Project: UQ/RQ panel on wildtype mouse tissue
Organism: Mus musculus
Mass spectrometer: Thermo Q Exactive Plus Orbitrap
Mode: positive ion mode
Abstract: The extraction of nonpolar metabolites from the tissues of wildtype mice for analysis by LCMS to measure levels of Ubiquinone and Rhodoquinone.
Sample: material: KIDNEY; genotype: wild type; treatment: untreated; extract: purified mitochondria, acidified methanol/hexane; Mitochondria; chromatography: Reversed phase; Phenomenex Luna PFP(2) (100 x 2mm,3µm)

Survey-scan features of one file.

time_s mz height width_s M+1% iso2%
654 849.476 4.1e4 10 - -
654 868.461 8.1e4 1 - -
654 786.019 3.6e4 3 - -
654 840.450 4.3e4 7 - -
654 800.574 8.8e4 3 - -
654 881.590 4.0e4 2 - -
654 869.464 3.9e4 1 - -
654 820.043 3.9e4 10 - -
654 858.486 1.3e5 16 - -
654 941.484 9.6e4 5 - -
654 886.545 6.9e4 4 - -
655 835.515 6.2e4 3 - -
655 875.483 4.2e4 6 - -
655 867.456 1.1e5 30 - -
655 856.493 7.0e4 3 - -
655 874.464 6.6e4 7 - -
655 940.460 5.6e4 2 - -
655 898.503 5.1e4 2 - -
655 915.449 4.4e4 2 - -
655 916.468 4.0e4 5 - -
655 812.659 9.1e4 4 - -
655 848.453 8.2e4 2 - -
655 804.461 7.9e4 5 - -
655 798.564 4.4e4 1 - -
655 842.448 7.0e4 3 - -
655 939.447 6.5e4 1 - -
655 826.475 5.6e4 2 - -
655 822.593 5.2e4 9 - -
655 854.552 5.1e4 1 - -
655 843.470 4.1e4 4 - -
655 899.506 4.0e4 1 - -
655 820.455 9.2e4 23 - -
655 890.466 6.8e4 9 - -
655 865.460 3.8e4 7 - -
655 805.462 4.0e4 4 - -
656 821.453 5.0e4 5 - -
656 884.506 1.2e5 5 - -
656 835.491 6.2e4 1 - -
656 792.985 4.4e4 17 - -
656 943.481 9.9e4 10 - -
